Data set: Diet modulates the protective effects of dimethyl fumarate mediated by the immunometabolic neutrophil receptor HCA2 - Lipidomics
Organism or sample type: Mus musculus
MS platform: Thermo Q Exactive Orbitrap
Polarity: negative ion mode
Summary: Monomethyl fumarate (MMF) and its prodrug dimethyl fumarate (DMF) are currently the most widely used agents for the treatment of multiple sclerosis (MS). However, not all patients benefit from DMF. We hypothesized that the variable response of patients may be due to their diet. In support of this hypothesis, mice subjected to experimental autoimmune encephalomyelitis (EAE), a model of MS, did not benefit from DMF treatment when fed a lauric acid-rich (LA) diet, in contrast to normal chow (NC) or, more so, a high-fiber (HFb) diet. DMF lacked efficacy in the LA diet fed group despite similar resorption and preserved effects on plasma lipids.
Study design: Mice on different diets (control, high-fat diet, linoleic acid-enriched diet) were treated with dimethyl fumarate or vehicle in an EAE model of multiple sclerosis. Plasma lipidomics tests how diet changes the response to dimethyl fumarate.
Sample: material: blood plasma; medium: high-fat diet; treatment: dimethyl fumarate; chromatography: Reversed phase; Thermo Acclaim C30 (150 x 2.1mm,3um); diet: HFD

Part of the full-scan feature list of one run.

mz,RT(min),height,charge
539.434,4.24,4.2e4,1
655.162,4.27,1.1e5,1
313.079,4.27,5.2e4,-
1106.626,4.27,4.4e4,-
645.132,4.27,3.8e4,-
605.240,4.29,3.0e5,1
396.219,4.29,2.5e5,1
859.540,4.29,1.7e5,1
627.222,4.29,1.6e5,1
467.315,4.29,1.4e5,1
649.205,4.29,1.0e5,1
552.369,4.29,8.1e4,1
401.343,4.29,6.1e4,1
673.229,4.29,5.9e4,1
494.328,4.29,4.6e4,-
589.449,4.32,5.9e5,1
329.250,4.32,3.3e5,1
445.333,4.32,2.7e5,1
611.432,4.32,1.4e5,1
492.347,4.32,1.0e5,1
397.237,4.32,6.7e4,-
522.323,4.35,1.6e5,1
481.301,4.38,6.0e5,1
494.363,4.38,5.8e5,1
554.385,4.38,5.1e5,1
537.418,4.38,4.7e5,1
650.368,4.38,1.8e5,-
559.400,4.38,1.6e5,1
433.334,4.38,1.3e5,1
718.356,4.38,1.2e5,1
297.281,4.38,1.0e5,1
786.344,4.38,8.8e4,1
491.324,4.38,7.9e4,1
535.350,4.38,6.9e4,1
389.344,4.38,5.7e4,1
464.316,4.41,7.5e5,1
467.376,4.41,5.8e5,1
463.291,4.41,2.7e5,1
489.358,4.41,2.4e5,1
981.134,4.41,1.6e5,1
455.316,4.41,6.3e4,1
622.373,4.41,6.0e4,1
485.071,4.41,6.0e4,1
532.304,4.41,5.9e4,-
971.105,4.41,4.9e4,1
690.361,4.41,4.2e4,-
605.372,4.41,3.7e4,1
524.338,4.45,4.7e4,-
466.333,4.48,3.3e5,1
974.569,4.48,4.6e4,1
511.348,4.51,8.7e4,1
776.518,4.51,8.1e4,1
299.260,4.51,6.6e4,1
722.466,4.51,6.1e4,1
403.360,4.51,4.4e4,-
447.350,4.53,3.2e5,1
591.466,4.53,2.3e5,1
469.332,4.53,1.7e5,1
613.448,4.53,6.1e4,1
539.373,4.53,5.0e4,1
727.447,4.53,3.6e4,1
501.316,4.56,4.7e5,1
452.280,4.59,4.7e4,-
670.449,4.59,4.2e4,1
423.329,4.61,1.4e5,1
427.360,4.61,5.6e4,1
589.320,4.64,8.0e4,-
535.265,4.64,5.0e4,-
1165.688,4.67,3.2e5,1
463.290,4.67,2.2e5,1
545.294,4.67,2.2e5,1
929.582,4.67,1.8e5,1
562.284,4.67,8.2e4,1
613.281,4.67,7.6e4,1
681.270,4.67,7.6e4,1
749.257,4.67,7.5e4,1
564.938,4.67,6.5e4,-
632.926,4.67,4.8e4,-
885.233,4.67,4.0e4,-
485.339,4.67,3.9e4,-
449.365,4.69,7.7e5,1
471.347,4.69,4.1e5,1
967.574,4.69,4.1e5,1
588.900,4.69,2.2e5,1
994.594,4.69,2.1e5,1
323.221,4.69,1.3e5,-
977.603,4.69,1.3e5,1
493.392,4.69,1.1e5,1
431.354,4.69,1.1e5,1
656.888,4.69,1.0e5,-
340.212,4.69,8.5e4,-
709.435,4.69,7.2e4,1
1225.781,4.69,6.6e4,-
515.374,4.69,6.5e4,1
459.197,4.69,6.0e4,-
604.874,4.69,5.3e4,-
817.246,4.69,5.1e4,-
578.871,4.69,5.0e4,-
670.903,4.69,4.3e4,-
527.184,4.69,4.1e4,-
607.323,4.69,4.1e4,1
696.464,4.69,3.8e4,-
641.410,4.69,3.6e4,-
355.159,4.73,6.9e5,-
520.912,4.73,2.1e5,1
293.177,4.73,2.0e5,1
931.597,4.73,1.1e5,1
534.927,4.73,9.5e4,-
255.234,4.73,9.5e4,-
665.358,4.73,9.4e4,1
563.433,4.73,8.5e4,1
602.915,4.73,8.2e4,-
683.934,4.73,6.5e4,-
423.350,4.73,4.8e4,1
751.922,4.73,4.7e4,-
475.329,4.73,4.5e4,-
510.883,4.73,4.5e4,-
536.886,4.73,4.3e4,-
687.340,4.73,4.2e4,1
539.336,4.73,4.1e4,-
509.330,4.73,4.1e4,1
601.413,4.73,3.7e4,-
381.175,4.77,5.5e5,1
473.365,4.77,2.9e5,1
361.164,4.77,2.5e5,1
315.042,4.77,2.3e5,1
495.347,4.77,1.3e5,1
692.434,4.77,1.2e5,1
1213.656,4.77,1.1e5,1
515.331,4.77,8.4e4,1
378.154,4.77,8.2e4,1
459.328,4.77,8.2e4,1
718.450,4.77,7.2e4,1
452.924,4.77,7.1e4,-
615.947,4.77,6.2e4,-
559.472,4.77,5.9e4,-
663.426,4.77,4.9e4,-
825.152,4.77,4.5e4,-
621.188,4.77,4.1e4,-
473.284,4.77,4.0e4,-
281.249,4.80,2.5e5,-
562.390,4.80,2.2e5,1
441.089,4.80,2.1e5,1
732.372,4.80,1.7e5,1
349.237,4.80,1.5e5,-
800.359,4.80,1.1e5,1
708.491,4.80,1.1e5,1
585.488,4.80,1.1e5,-
936.335,4.80,1.0e5,-
868.347,4.80,9.7e4,1
366.227,4.80,9.1e4,1
1004.323,4.80,7.6e4,1
757.163,4.80,7.0e4,-
834.554,4.80,6.2e4,1
411.208,4.80,5.6e4,-
440.081,4.80,5.1e4,-
925.428,4.80,5.1e4,-
495.407,4.80,4.7e4,-
993.416,4.80,4.4e4,-
496.950,4.80,4.1e4,-
915.528,4.80,3.6e4,-
622.411,4.82,2.6e5,1
664.384,4.82,1.9e5,1
311.296,4.82,8.1e4,1
729.181,4.82,5.4e4,-
657.406,4.82,4.5e4,1
690.400,4.82,4.4e4,-
613.417,4.82,4.2e4,-
1072.310,4.82,4.0e4,-
701.530,4.86,1.6e5,1
429.375,4.86,7.4e4,1
405.191,4.88,4.4e4,-
958.573,4.91,1.5e5,1
545.422,4.91,9.0e4,1
603.392,4.95,1.1e5,-
987.620,4.98,4.6e5,1
588.404,4.98,1.6e5,-
985.605,4.98,1.4e5,1
863.200,4.98,8.1e4,-
1509.878,5.01,5.5e5,1
465.277,5.01,4.2e5,-
595.262,5.01,3.7e5,1
873.230,5.01,3.6e5,1
465.331,5.01,3.3e5,-
1293.535,5.01,2.8e5,1
1011.558,5.01,2.8e5,-
663.250,5.01,2.6e5,-
1133.599,5.01,2.6e5,-
645.306,5.01,2.4e5,1
475.380,5.01,2.2e5,1
1079.545,5.01,2.2e5,1
648.426,5.01,1.9e5,-
713.294,5.01,1.9e5,-
1361.521,5.01,1.6e5,1
435.348,5.01,1.6e5,-
519.407,5.01,1.4e5,-
795.213,5.01,1.1e5,-
425.364,5.01,1.1e5,-
799.225,5.01,1.1e5,-
617.253,5.01,1.0e5,-
618.270,5.01,9.9e4,-
819.258,5.01,8.6e4,-
685.241,5.01,8.1e4,-
931.188,5.01,7.9e4,-
1441.891,5.04,8.4e5,1
1225.546,5.04,5.5e5,1
805.242,5.04,5.3e5,1
491.320,5.04,4.8e5,1
1419.908,5.04,4.2e5,-
1577.865,5.04,3.5e5,1
832.289,5.04,3.2e5,1
1646.857,5.04,3.2e5,-
591.251,5.04,2.2e5,1
1147.530,5.04,1.8e5,-
849.269,5.04,1.8e5,-
549.266,5.04,1.5e5,-
727.226,5.04,1.5e5,-
487.379,5.04,1.5e5,-
1201.589,5.04,1.4e5,-
917.257,5.04,1.4e5,-
753.229,5.04,1.2e5,-
781.470,5.04,1.1e5,-
465.570,5.04,1.1e5,-
731.238,5.04,1.0e5,-
751.270,5.04,1.0e5,-
547.308,5.04,9.3e4,-
300.005,5.04,8.9e4,-
615.295,5.04,8.8e4,-
647.271,5.04,8.5e4,-
821.216,5.04,8.0e4,-
754.243,5.04,7.7e4,-
593.479,5.07,5.4e5,1
941.218,5.07,2.4e5,-
781.281,5.07,1.8e5,1
683.283,5.07,1.4e5,-
344.998,5.07,1.4e5,-
968.264,5.07,1.3e5,-
900.277,5.07,1.3e5,-
985.244,5.07,1.2e5,-
887.245,5.07,1.1e5,-
734.442,5.07,9.0e4,-
341.999,5.07,8.9e4,-
659.239,5.10,1.8e5,1
1009.206,5.10,1.4e5,-
1077.194,5.10,1.1e5,-
615.462,5.14,1.3e5,-
497.363,5.19,5.1e4,-
937.584,5.21,7.6e4,1
911.570,5.21,4.5e4,1
509.331,5.24,3.9e5,1
978.597,5.24,2.9e5,1
1005.633,5.24,1.2e5,1
471.346,5.24,1.1e5,-
722.505,5.24,8.3e4,1
550.353,5.24,6.5e4,-
576.345,5.24,5.0e4,1
1029.595,5.24,4.7e4,1
450.368,5.24,4.7e4,-
1075.584,5.24,4.7e4,-
508.357,5.26,2.7e5,1
609.475,5.26,1.2e5,1
455.390,5.26,7.5e4,1
566.363,5.26,6.0e4,-
496.950,5.26,4.4e4,-
636.426,5.26,4.1e4,-
437.364,5.26,3.7e4,-
631.457,5.26,3.6e4,1
573.454,5.29,5.8e5,1
595.436,5.29,2.2e5,1
535.309,5.29,1.6e5,1
579.335,5.29,7.4e4,-
671.285,5.29,7.1e4,-
552.299,5.29,6.9e4,-
603.296,5.29,6.6e4,1
739.272,5.29,5.9e4,-
540.332,5.29,5.7e4,-
663.423,5.29,5.0e4,-
525.280,5.29,4.9e4,-
731.411,5.29,3.7e4,-
547.309,5.32,2.3e5,1
564.299,5.32,9.5e4,-
591.336,5.32,8.1e4,1
683.284,5.32,7.4e4,-
615.297,5.32,7.2e4,1
548.410,5.32,7.1e4,1
819.259,5.32,6.4e4,1
751.272,5.32,6.3e4,-
608.432,5.32,6.2e4,1
499.380,5.32,6.0e4,-
537.280,5.32,5.3e4,-
610.411,5.36,7.8e4,1
552.368,5.36,6.3e4,1
472.348,5.36,6.1e4,-
550.389,5.36,6.0e4,-
518.363,5.36,4.0e4,-
971.509,5.36,3.7e4,1
492.347,5.40,2.2e5,1
522.394,5.40,1.9e5,1
582.416,5.40,1.6e5,1
422.308,5.40,1.4e5,1
446.332,5.40,5.4e4,-
588.432,5.42,1.4e5,1
523.378,5.46,1.4e5,-
477.396,5.46,5.8e4,-
501.396,5.48,3.2e5,1
463.323,5.48,6.7e4,-
480.311,5.48,5.6e4,-
698.480,5.48,4.3e4,-
494.363,5.51,2.7e5,1
947.509,5.53,9.5e4,1
427.323,5.56,5.7e4,1
590.447,5.58,2.6e5,1
860.569,5.62,6.1e4,-
816.541,5.65,6.4e4,-
923.508,5.68,4.8e5,1
877.358,5.68,2.6e5,1
741.382,5.68,2.5e5,1
561.324,5.68,2.2e5,1
945.344,5.68,1.6e5,1
717.421,5.68,1.5e5,-
503.412,5.68,1.5e5,-
690.384,5.68,1.3e5,1
663.366,5.68,1.3e5,-
945.489,5.68,1.2e5,1
578.314,5.68,1.1e5,-
1013.332,5.68,1.0e5,1
1081.320,5.68,9.0e4,-
818.558,5.68,8.2e4,-
629.312,5.68,7.1e4,-
697.299,5.68,6.6e4,-
809.370,5.71,2.9e5,1
691.504,5.71,2.8e5,1
631.483,5.71,2.4e5,1
762.535,5.71,1.6e5,1
605.353,5.71,7.5e4,-
1013.476,5.71,6.8e4,-
872.495,5.74,4.7e5,1
1076.458,5.74,2.5e5,1
843.561,5.74,6.8e4,-
940.483,5.78,5.1e5,1
1008.470,5.78,3.7e5,1
821.498,5.78,2.2e5,-
1144.444,5.78,1.9e5,-
794.480,5.78,1.7e5,-
656.887,5.78,1.1e5,-
683.932,5.78,7.7e4,-
854.403,5.78,6.6e4,-
577.484,5.78,5.9e4,-
670.903,5.78,5.5e4,-
673.412,5.81,5.5e5,-
520.910,5.81,3.3e5,-
293.176,5.81,3.2e5,1
283.264,5.81,3.1e5,-
351.252,5.81,2.8e5,-
325.184,5.81,2.6e5,-
315.042,5.81,2.4e5,-
465.341,5.81,2.4e5,-
361.164,5.81,2.3e5,1
675.405,5.81,2.3e5,-
589.518,5.81,2.2e5,1
588.898,5.81,2.2e5,-
997.444,5.81,2.1e5,1
929.457,5.81,2.0e5,1
725.494,5.81,2.0e5,-
861.468,5.81,1.8e5,1
441.088,5.81,1.7e5,1
666.454,5.81,1.7e5,1
413.222,5.81,1.6e5,-
793.482,5.81,1.6e5,-
1167.723,5.81,1.5e5,-
623.202,5.81,1.5e5,-
368.242,5.81,1.5e5,-
452.923,5.81,1.4e5,-
691.190,5.81,1.4e5,-
311.169,5.81,1.3e5,-
339.200,5.81,1.3e5,-
1065.430,5.81,1.2e5,1
759.177,5.81,1.2e5,-
602.914,5.81,1.2e5,-
905.521,5.81,1.1e5,1
547.958,5.81,1.1e5,-
487.227,5.81,1.1e5,-
300.005,5.81,9.9e4,-
592.368,5.81,9.4e4,-
342.000,5.81,8.8e4,-
572.436,5.81,8.3e4,-
353.200,5.81,8.3e4,-
564.937,5.81,8.0e4,-
803.532,5.81,7.8e4,-
459.328,5.81,7.2e4,-
309.174,5.81,6.3e4,-
524.380,5.81,5.8e4,-
525.394,5.81,5.7e4,-
451.380,5.81,5.4e4,-
297.153,5.81,5.1e4,-
578.870,5.81,5.0e4,-
466.939,5.81,4.8e4,-
510.882,5.81,4.6e4,-
497.139,5.81,4.0e4,-
460.331,5.81,3.9e4,-
